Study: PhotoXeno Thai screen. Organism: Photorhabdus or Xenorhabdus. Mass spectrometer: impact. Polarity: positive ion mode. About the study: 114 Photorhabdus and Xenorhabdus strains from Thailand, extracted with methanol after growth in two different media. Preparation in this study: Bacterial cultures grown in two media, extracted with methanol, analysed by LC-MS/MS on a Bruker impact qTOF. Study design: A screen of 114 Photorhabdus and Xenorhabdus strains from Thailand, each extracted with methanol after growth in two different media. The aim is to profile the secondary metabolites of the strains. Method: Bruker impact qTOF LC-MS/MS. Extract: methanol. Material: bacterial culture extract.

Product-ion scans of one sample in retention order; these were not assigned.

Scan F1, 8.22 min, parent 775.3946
strong (>30%): 326.243 425.312 538.395
medium (5-30%): 213.160 312.228 327.246 426.315 539.399 651.479 652.482

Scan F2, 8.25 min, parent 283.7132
strong (>30%): 100.111 192.093 220.088 248.107
medium (5-30%): 150.129 189.078 203.085 205.102 220.110 221.091

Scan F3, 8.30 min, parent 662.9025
strong (>30%): 187.107 326.244 328.223 329.182 356.218 455.287 469.301
medium (5-30%): 129.102 357.221 370.234

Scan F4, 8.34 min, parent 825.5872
strong (>30%): 326.244 439.327
medium (5-30%): 185.165 196.133 213.159 327.247 440.331 552.411 553.414 665.495

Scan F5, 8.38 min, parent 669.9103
strong (>30%): 326.244 439.328
medium (5-30%): 187.108 253.155 327.247 329.181 370.234 440.331 469.302 552.412

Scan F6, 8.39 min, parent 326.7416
strong (>30%): 114.090 142.086
medium (5-30%): 116.966 152.946 171.152 175.033 196.132 199.146 213.160 312.229

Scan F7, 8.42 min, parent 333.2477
strong (>30%): 114.090 142.085 150.129 196.133 213.159 220.167 276.710 326.244
medium (5-30%): 185.165 327.247

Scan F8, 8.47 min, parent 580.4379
strong (>30%): 100.110 114.091 129.102 210.148 243.186 340.258
medium (5-30%): 142.088 196.134 211.152 580.434

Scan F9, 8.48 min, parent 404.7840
strong (>30%): 185.165 213.159 257.162 287.700 326.244 344.242 404.787
medium (5-30%): 142.086 196.132 344.744

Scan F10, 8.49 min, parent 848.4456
strong (>30%): 130.064 159.091 270.123 489.213 588.281
medium (5-30%): 372.156 490.217 507.224 589.284 606.292

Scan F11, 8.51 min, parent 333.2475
strong (>30%): 114.090 150.129 213.160 220.168 276.709 326.243
medium (5-30%): 142.085 196.133 277.211 327.246

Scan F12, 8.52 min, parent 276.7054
strong (>30%): 220.088
medium (5-30%): 114.089 150.128 185.163 192.093 196.131 197.128 203.086 205.101 235.113

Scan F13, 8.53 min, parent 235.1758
strong (>30%): 105.068
medium (5-30%): 98.103 100.999 106.073 110.068 121.093 208.088 213.237 220.089 235.175

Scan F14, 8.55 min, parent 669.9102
strong (>30%): 187.108 329.182 356.218 370.233 442.266 469.302
medium (5-30%): 129.102 326.244 342.239 470.303

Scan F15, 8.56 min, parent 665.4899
strong (>30%): 129.102 187.108 253.154 329.182 342.238 356.218 370.233 442.266 469.301
medium (5-30%): 328.223

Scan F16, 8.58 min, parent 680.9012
strong (>30%): 187.108 267.170 285.181 329.182 370.233 384.249 483.318
medium (5-30%): 253.155 356.253 442.267

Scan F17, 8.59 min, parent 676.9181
strong (>30%): 187.108 267.170 285.180 329.182 370.234 384.249 442.266 483.317
medium (5-30%): 253.154 596.401

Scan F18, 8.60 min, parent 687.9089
strong (>30%): 187.107 267.170 302.149 326.243 340.260 370.234 384.249 453.345 483.317 687.913

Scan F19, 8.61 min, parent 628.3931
strong (>30%): 232.130 253.154 267.171 370.234 384.250 483.318
medium (5-30%): 271.164 285.182 345.212 596.405

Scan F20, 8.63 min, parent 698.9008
strong (>30%): 326.243 340.259 453.344 695.899 696.398 698.905
medium (5-30%): 341.264 354.275 467.358 580.442

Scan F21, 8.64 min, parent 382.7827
strong (>30%): 130.064
medium (5-30%): 114.090 129.100 131.068 170.059 220.168 326.245 364.132
weak (<5%): 115.054 257.057

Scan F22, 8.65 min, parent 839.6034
strong (>30%): 326.244 439.327
medium (5-30%): 196.133 213.161 327.246 340.259 440.331 552.410 553.415 679.508

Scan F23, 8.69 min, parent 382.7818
strong (>30%): 130.065 364.132
medium (5-30%): 131.067 213.163 220.166 276.708 277.211 321.125 326.245 330.131

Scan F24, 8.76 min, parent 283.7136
strong (>30%): 192.093 220.088
medium (5-30%): 100.111 129.100 193.097 203.085 204.093 205.101 221.093 235.112

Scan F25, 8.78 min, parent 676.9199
strong (>30%): 329.182 342.239 370.234 483.317
medium (5-30%): 129.101 187.108 253.155 371.237 442.265 596.401

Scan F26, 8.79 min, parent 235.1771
strong (>30%): 105.069 115.056 156.888 202.078
medium (5-30%): 121.062 130.085 146.059 147.115 178.049 210.189

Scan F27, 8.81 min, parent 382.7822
strong (>30%): 114.090 129.101 130.064 142.086 185.163 203.085 326.243
medium (5-30%): 150.131 227.175 248.105

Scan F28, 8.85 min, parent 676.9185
strong (>30%): 187.108 329.182 342.238 370.233 483.317
medium (5-30%): 129.101 253.154 442.266 484.320 596.401

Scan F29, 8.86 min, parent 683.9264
strong (>30%): 201.124 267.170 285.181 329.182 343.198 370.233 384.249 483.317 497.333
medium (5-30%): 187.108

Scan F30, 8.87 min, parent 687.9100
strong (>30%): 187.107 267.170 285.180 329.182 343.197 370.234 384.249 483.317 497.333
medium (5-30%): 201.123

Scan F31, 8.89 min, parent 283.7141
strong (>30%): 191.086 192.093 220.088
medium (5-30%): 193.096 202.078 203.085 204.092 205.100 219.081 221.092

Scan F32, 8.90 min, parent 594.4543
strong (>30%): 129.102 243.182 594.453
medium (5-30%): 175.037 185.127 227.172 298.170 326.244 340.262 536.405

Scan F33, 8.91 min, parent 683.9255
strong (>30%): 267.170 285.181 329.182 384.249 497.332
medium (5-30%): 187.108 356.254 385.252 442.266 610.416

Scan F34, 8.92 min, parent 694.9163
strong (>30%): 187.108 267.170 285.181 343.198 384.249 497.332 694.920
medium (5-30%): 201.123 356.254 385.253

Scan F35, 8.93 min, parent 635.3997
strong (>30%): 232.129 267.169 285.181 356.254 384.249 497.333
medium (5-30%): 345.214 370.234 483.317 633.267

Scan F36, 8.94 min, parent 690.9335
strong (>30%): 201.123 267.170 285.181 343.198 384.249 497.333
medium (5-30%): 187.108 356.255 385.253 610.417

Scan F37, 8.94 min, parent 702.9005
strong (>30%): 702.905
medium (5-30%): 159.092 201.124 267.171 316.164 340.259 384.248 388.167 467.358 497.334

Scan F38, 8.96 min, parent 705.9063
strong (>30%): 316.165 702.905 703.407 703.907 705.912
medium (5-30%): 159.091 299.140 388.164 701.927 703.324

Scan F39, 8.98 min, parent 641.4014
strong (>30%): 129.101 143.081 253.154 258.145 298.176 342.238 370.234 371.233 483.317
medium (5-30%): 196.132

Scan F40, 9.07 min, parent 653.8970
strong (>30%): 235.180 276.708 333.251 333.753 356.218 389.795
medium (5-30%): 200.127 328.223 390.296 455.287

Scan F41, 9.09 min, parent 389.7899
strong (>30%): 114.091 142.086 220.168 276.711 277.210 326.244 333.251 389.793
medium (5-30%): 196.133 333.751

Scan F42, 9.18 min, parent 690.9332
strong (>30%): 201.123 267.170 285.181 343.198 384.249 497.333
medium (5-30%): 356.254 385.252 456.281 610.416

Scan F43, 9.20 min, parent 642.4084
strong (>30%): 246.145 267.171 285.181 384.249 497.334
medium (5-30%): 298.177 359.229 385.250 498.334 610.414

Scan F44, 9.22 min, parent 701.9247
strong (>30%): 201.123 267.171 285.180 384.250 497.333 701.929
medium (5-30%): 215.140 356.255 357.213 595.360

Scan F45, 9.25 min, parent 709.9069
strong (>30%): 709.913
medium (5-30%): 215.138 267.170 268.173 285.180 340.258 356.255 384.246 497.330 688.400

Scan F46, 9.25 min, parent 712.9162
strong (>30%): 709.913 710.413 712.920
medium (5-30%): 215.138 267.170 384.251 437.194 649.848 710.915 711.289

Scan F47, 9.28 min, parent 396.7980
strong (>30%): 100.111 114.090 142.085 220.168 227.175 283.718 284.218 326.243 340.259
medium (5-30%): 196.132

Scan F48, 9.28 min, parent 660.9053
strong (>30%): 129.102 253.154 342.238 356.218 370.233 469.302
medium (5-30%): 214.144 328.224 470.304 554.342

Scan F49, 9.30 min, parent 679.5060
strong (>30%): 326.243 340.259 370.233 671.903 672.403 679.515
medium (5-30%): 327.248 439.330 673.388 676.385

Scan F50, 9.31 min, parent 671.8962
strong (>30%): 326.244 356.216 370.233 671.900
medium (5-30%): 129.102 253.154 439.328 469.302 572.341 572.846

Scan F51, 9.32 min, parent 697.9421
strong (>30%): 215.140 267.170 285.181 357.213 384.250 385.251 497.333
medium (5-30%): 370.235 629.364 697.940

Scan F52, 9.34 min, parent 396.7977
strong (>30%): 100.111 142.085 220.168 276.710 277.211 283.717 326.244 333.253 340.261 396.801

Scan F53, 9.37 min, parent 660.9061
strong (>30%): 129.101 214.144 253.154 342.240 356.217 370.234 469.303
medium (5-30%): 271.165 328.223 554.342

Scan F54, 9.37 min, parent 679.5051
strong (>30%): 196.133 326.243 327.246 439.328
medium (5-30%): 129.101 210.150 253.155 370.232 437.191 679.510

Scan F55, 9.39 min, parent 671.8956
strong (>30%): 129.101 214.143 253.156 326.244 342.239 370.233 439.327 469.301 565.334 671.898

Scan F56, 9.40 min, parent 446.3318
strong (>30%): 95.084 109.098 114.090 130.064 142.085 173.125 196.133 276.709 326.242
medium (5-30%): 257.193

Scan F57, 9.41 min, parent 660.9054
strong (>30%): 342.239 370.233 469.302
medium (5-30%): 129.102 186.148 214.143 253.154 371.237 470.304 554.343

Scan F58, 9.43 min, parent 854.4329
strong (>30%): 854.436
medium (5-30%): 437.193 741.355
weak (<5%): 438.197 628.272 653.364 697.331 742.359 810.411 811.414

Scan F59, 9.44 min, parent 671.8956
strong (>30%): 129.102 214.143 253.154 326.244 342.239 356.218 370.234 439.327 469.301 671.902

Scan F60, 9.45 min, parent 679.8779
strong (>30%): 679.883
medium (5-30%): 129.101 196.133 253.155 338.672 370.236 649.367 658.376
weak (<5%): 437.193 670.874

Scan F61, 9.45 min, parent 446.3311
strong (>30%): 114.091 130.064 142.086 326.246 342.131 364.148
medium (5-30%): 170.060 185.164 213.162 340.260

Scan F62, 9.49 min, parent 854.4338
strong (>30%): 437.193 854.436
medium (5-30%): 438.195 741.356
weak (<5%): 439.197 628.270 653.360 697.331 742.361 810.417

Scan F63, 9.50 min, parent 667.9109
strong (>30%): 129.102 200.128 220.088 253.155 263.107 342.239 356.218 370.234 442.660 469.302

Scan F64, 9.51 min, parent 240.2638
strong (>30%): 102.951 190.076 191.086 192.090 193.094 202.076 203.084 204.088 205.100 221.089

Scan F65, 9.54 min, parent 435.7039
strong (>30%): 220.088 297.244 303.122
medium (5-30%): 119.085 135.080 192.094 205.101 221.095 231.080 235.113

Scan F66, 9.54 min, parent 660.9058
strong (>30%): 253.155 271.165 370.234 469.302
medium (5-30%): 143.117 200.128 342.238 356.218 371.237 561.349

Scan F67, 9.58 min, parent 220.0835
strong (>30%): 191.085 192.092
medium (5-30%): 165.070 189.070 190.077
weak (<5%): 115.053 166.074 193.096 203.085 220.087

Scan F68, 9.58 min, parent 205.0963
strong (>30%): 127.053 155.060 189.070 190.077 202.078 203.085
medium (5-30%): 128.061 142.041 165.070 178.078

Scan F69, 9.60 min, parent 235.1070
strong (>30%): 191.085 192.092 202.077 203.085 220.088
medium (5-30%): 115.053 190.077 204.091 219.081 221.092

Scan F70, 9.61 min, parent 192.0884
strong (>30%): 165.070 189.070 190.077 192.092
medium (5-30%): 115.053 152.063 166.074
weak (<5%): 98.059 163.086 178.077

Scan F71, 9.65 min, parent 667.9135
strong (>30%): 253.154 342.239 370.233 483.317
medium (5-30%): 129.101 214.144 271.165 371.237 484.320 561.351

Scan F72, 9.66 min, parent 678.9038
strong (>30%): 253.154 342.239 370.233 400.246 483.316 572.341 678.908
medium (5-30%): 129.102 214.142 271.165

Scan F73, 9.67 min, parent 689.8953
strong (>30%): 686.891 687.395 689.900
medium (5-30%): 342.239 455.322 687.893 688.393
weak (<5%): 326.239 378.264 453.346

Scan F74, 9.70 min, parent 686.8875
strong (>30%): 686.892
medium (5-30%): 214.146 326.244 342.240 370.233 378.264
weak (<5%): 213.159 253.155 455.325 566.426

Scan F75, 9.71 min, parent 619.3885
strong (>30%): 129.102 186.150 214.143 253.155 267.169 271.164 342.237 370.233 483.316 512.828

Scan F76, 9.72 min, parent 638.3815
strong (>30%): 95.084 196.130 205.098 220.088 267.171 268.173 356.252 638.376
medium (5-30%): 142.126 329.226

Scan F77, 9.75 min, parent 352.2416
strong (>30%): 239.162 352.246
medium (5-30%): 105.067 115.073 123.116 129.100 193.102 220.085 221.093 326.199

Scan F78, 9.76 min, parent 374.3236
strong (>30%): 315.279
medium (5-30%): 131.085 132.102 147.091 316.284 374.327
weak (<5%): 95.084 134.083 150.058 357.301

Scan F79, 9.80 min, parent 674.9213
strong (>30%): 129.102 186.149 196.133 214.144 253.155 342.239 370.233
medium (5-30%): 271.165 483.317 572.341

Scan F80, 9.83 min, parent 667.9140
strong (>30%): 342.238 370.234 483.317
medium (5-30%): 129.102 214.143 253.154 371.237 484.320 561.351 561.852

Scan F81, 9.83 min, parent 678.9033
strong (>30%): 214.144 342.238 370.235 483.317 572.341 678.908
medium (5-30%): 129.102 253.155 271.166 572.843

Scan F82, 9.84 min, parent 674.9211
strong (>30%): 370.234 483.317
medium (5-30%): 129.101 186.148 214.144 253.155 271.165 326.244 342.239 568.359

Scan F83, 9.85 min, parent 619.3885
strong (>30%): 214.144 342.239 370.234 483.317
medium (5-30%): 129.101 186.149 253.154 271.165 371.237 512.823

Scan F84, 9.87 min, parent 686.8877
strong (>30%): 370.235 686.893
medium (5-30%): 214.143 267.170 326.245 342.239 384.252 483.319 501.303 579.854

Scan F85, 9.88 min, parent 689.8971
strong (>30%): 196.133 253.156 267.171 686.890 687.393 689.900
medium (5-30%): 186.149 214.142 686.417 687.886

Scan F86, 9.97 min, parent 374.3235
strong (>30%): 315.280 374.328
medium (5-30%): 134.083 143.116 288.269 316.281
weak (<5%): 98.097 129.104 175.034 317.289

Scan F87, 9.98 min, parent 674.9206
strong (>30%): 267.170 285.181 356.254 384.249 497.333
medium (5-30%): 196.133 214.144 385.253 568.358 568.860

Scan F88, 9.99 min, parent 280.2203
strong (>30%): 191.085 192.093 220.088
medium (5-30%): 193.097 202.077 203.085 204.092 205.100 219.079 221.092

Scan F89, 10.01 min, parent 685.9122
strong (>30%): 267.170 384.249 579.349 685.915
medium (5-30%): 214.143 285.181 356.253 385.253 494.297 497.334

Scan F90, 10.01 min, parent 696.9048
strong (>30%): 693.899 694.401 696.908
medium (5-30%): 196.133 267.171 384.248 672.386 694.901 695.401
weak (<5%): 674.893

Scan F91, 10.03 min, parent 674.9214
strong (>30%): 267.170 285.180 384.249 497.333
medium (5-30%): 143.117 196.133 214.144 356.254 385.252 568.359

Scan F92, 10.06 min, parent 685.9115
strong (>30%): 267.171 285.179 384.249 439.328 497.331 552.411 579.346 685.916
medium (5-30%): 553.413 579.849

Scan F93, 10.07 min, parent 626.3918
strong (>30%): 143.117 267.171 268.173 326.246 356.253 384.248 497.335 519.837 552.414 574.395

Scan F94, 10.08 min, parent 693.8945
strong (>30%): 574.393 689.900 693.897
medium (5-30%): 267.168 384.249 439.330 551.514 674.892 690.401 690.902

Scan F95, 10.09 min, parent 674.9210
strong (>30%): 267.170 285.181 370.234 384.249 497.333 568.358
medium (5-30%): 214.144 253.155 356.255 385.251

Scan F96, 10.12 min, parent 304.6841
strong (>30%): 134.954 152.943 236.133 265.187 266.170 267.168 274.190 287.693 295.682 296.698

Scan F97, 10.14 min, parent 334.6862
strong (>30%): 129.102 272.236 284.140 295.687 296.188 303.670 304.688 305.191 313.694 321.678

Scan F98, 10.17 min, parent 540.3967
strong (>30%): 126.090 143.117 189.123
medium (5-30%): 105.068 114.091 321.681 324.292 325.156 352.285 367.765

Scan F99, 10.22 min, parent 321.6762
strong (>30%): 132.101 179.089 295.681
medium (5-30%): 95.085 120.081 121.100 188.098 210.094 282.174 304.686

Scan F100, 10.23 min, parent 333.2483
strong (>30%): 95.084 312.675 313.177 321.679 330.687
medium (5-30%): 187.081 247.128 303.668 313.679 322.180

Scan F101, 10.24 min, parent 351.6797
strong (>30%): 95.084 132.101
medium (5-30%): 97.100 109.100 119.084 123.116 130.086 133.101 165.163 189.163

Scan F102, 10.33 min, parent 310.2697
strong (>30%): 136.974 161.096 306.238 307.244
medium (5-30%): 119.000 135.115 170.952 175.037 252.265 308.241

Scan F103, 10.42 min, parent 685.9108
strong (>30%): 267.171 285.181 356.255 384.250 497.332 685.916
medium (5-30%): 196.133 214.145 385.253 579.350

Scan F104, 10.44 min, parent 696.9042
strong (>30%): 696.908
medium (5-30%): 267.170 693.900 694.401 694.900
weak (<5%): 196.133 285.181 384.249 674.892 675.394

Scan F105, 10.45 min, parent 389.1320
strong (>30%): 115.052 136.973 149.024 220.084 259.070 277.057 279.064 288.076 295.066 329.296

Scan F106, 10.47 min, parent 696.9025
strong (>30%): 693.899 694.401 696.909
medium (5-30%): 384.250 694.904
weak (<5%): 214.142 267.170 551.503 675.400 692.919

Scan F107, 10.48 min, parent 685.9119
strong (>30%): 267.171 285.181 356.255 384.249 497.331 579.349 685.915
medium (5-30%): 214.145 385.253 579.850

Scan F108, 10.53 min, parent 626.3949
strong (>30%): 186.149 196.134 214.143 267.171 285.180 326.246 356.255 384.249 497.335
medium (5-30%): 227.174

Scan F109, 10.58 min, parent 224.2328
strong (>30%): 95.084
medium (5-30%): 104.908 107.047 109.100 115.051 119.046 125.071 142.043 162.130 165.056

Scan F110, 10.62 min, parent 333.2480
strong (>30%): 129.100 150.129 175.035 179.963 199.143 213.160 257.979 260.198 326.242 331.203

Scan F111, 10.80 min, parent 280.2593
strong (>30%): 95.084 109.100 191.085 192.093 203.085 220.088 238.253
medium (5-30%): 193.097 202.077 204.092

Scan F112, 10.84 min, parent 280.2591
strong (>30%): 95.084 191.085 192.093 220.089 238.252
medium (5-30%): 109.100 193.097 202.077 203.085 205.101

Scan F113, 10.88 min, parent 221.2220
strong (>30%): 191.086 192.094
medium (5-30%): 95.084 130.086 131.072 147.940 152.953 155.059 189.071 190.079

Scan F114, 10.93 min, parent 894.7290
strong (>30%): 326.244 439.328
medium (5-30%): 196.133 213.159 327.247 440.331 552.412 553.415 665.495
weak (<5%): 185.165

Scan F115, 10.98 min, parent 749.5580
strong (>30%): 380.277 392.277
medium (5-30%): 381.280 393.280
weak (<5%): 267.194 279.193 382.284 394.283

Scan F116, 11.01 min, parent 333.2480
strong (>30%): 105.068 129.102 130.085 171.151 250.253 257.194 260.196 316.267 331.208 331.310

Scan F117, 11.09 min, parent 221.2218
strong (>30%): 191.084 192.092
medium (5-30%): 102.914 115.051 121.100 134.979 162.946 165.072 170.132 190.080

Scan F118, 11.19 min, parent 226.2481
strong (>30%): 97.099 98.060 126.974 127.986 139.989 153.066 156.032 163.087
medium (5-30%): 98.994 181.934
